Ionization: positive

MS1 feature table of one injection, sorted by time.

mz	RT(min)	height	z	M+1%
441.251	7.82	7.5e3	-	-
236.073	7.82	3.5e3	-	-
339.288	7.83	3.2e4	1	19
379.281	7.83	2.1e4	1	20
265.253	7.83	1.5e4	-	-
536.369	7.83	1.4e4	-	-
540.446	7.83	6.7e3	1	33
167.986	7.83	3.5e3	-	-
558.350	7.83	5.7e3	-	-
91.505	7.84	1.3e4	-	-
496.419	7.84	4.8e3	-	-
100.510	7.84	4.4e3	-	-
501.375	7.84	4.0e3	1	43
512.502	7.85	2.5e4	1	30
578.416	7.85	9.0e3	1	25
600.399	7.85	4.2e3	-	-
289.250	7.85	3.9e3	-	-
850.548	7.85	3.6e3	1	45
363.182	7.85	3.0e4	1	22
351.226	7.85	1.2e4	1	20
345.211	7.85	6.7e3	1	20
366.188	7.85	4.9e3	-	-
850.558	7.85	3.4e3	1	47
345.208	7.86	7.2e3	1	19
766.560	7.86	7.1e3	1	34
811.599	7.86	6.4e3	1	58
727.565	7.86	3.9e3	1	64
457.349	7.87	5.4e3	1	35
705.586	7.87	4.8e3	-	-
371.099	7.87	6.3e3	1	33
355.068	7.87	5.4e3	1	35
383.278	7.87	4.5e3	-	-
539.348	7.88	2.2e4	1	24
559.131	7.88	1.3e4	1	43
100.956	7.88	5.4e3	-	-
145.954	7.89	3.8e3	-	-
90.507	7.89	3.2e4	-	-
98.961	7.89	1.4e4	-	-
99.513	7.89	1.1e4	-	-
140.995	7.90	1.3e4	-	-
766.545	7.90	5.6e3	-	-
284.910	7.90	3.7e3	-	-
811.666	7.91	5.0e3	-	-
384.308	7.91	3.8e3	-	-
143.959	7.93	8.8e3	-	-
186.981	7.93	6.7e3	1	11
229.142	7.93	6.0e3	-	-
217.104	7.93	8.4e3	-	-
436.248	7.93	4.1e3	-	-
565.365	7.93	3.5e3	-	-
472.362	7.94	8.6e3	-	-
328.319	7.94	4.1e3	1	25
621.438	7.95	1.2e4	-	-
184.986	7.95	1.7e4	-	-
428.335	7.96	9.4e3	-	-
118.122	7.98	1.1e4	-	-
516.344	7.98	2.3e4	1	24
247.167	7.98	4.3e3	-	-
384.309	7.98	3.9e3	-	-
189.113	7.98	3.8e3	-	-
538.334	7.99	9.2e3	1	24
536.406	7.99	5.3e3	-	-
125.985	8.01	1.9e4	-	-
393.214	8.01	8.9e3	-	-
280.097	8.01	7.9e3	-	-
310.312	8.01	6.2e3	-	-
542.357	8.01	2.2e4	1	23
333.277	8.01	1.8e4	1	19
377.241	8.01	1.5e4	1	20
389.197	8.01	1.4e4	1	24
489.361	8.01	8.9e3	-	-
564.339	8.01	5.3e3	-	-
400.304	8.01	4.5e3	-	-
111.020	8.02	5.3e3	-	-
496.373	8.02	4.7e3	-	-
562.424	8.02	4.7e3	1	30
746.597	8.02	3.4e3	-	-
788.613	8.02	1.8e4	1	37
787.601	8.02	1.7e4	-	-
811.664	8.02	5.8e3	-	-
406.534	8.03	3.4e3	-	-
360.322	8.03	3.4e3	-	-
422.300	8.03	8.3e3	1	21
217.107	8.03	7.4e3	-	-
677.549	8.03	5.5e3	-	-
460.270	8.03	4.0e3	1	39
217.104	8.04	7.4e3	-	-
354.284	8.04	6.8e3	1	22
538.421	8.04	1.1e4	1	31
359.242	8.04	4.7e3	-	-
229.139	8.05	6.0e3	-	-
330.281	8.06	5.5e3	-	-
104.107	8.08	5.1e3	-	-
560.406	8.09	1.2e4	1	32
372.291	8.09	8.8e3	1	21
564.437	8.09	6.8e3	-	-
867.540	8.09	5.2e3	1	49
540.534	8.09	1.9e4	1	31
586.419	8.09	1.0e4	1	31
449.139	8.09	4.7e3	-	-
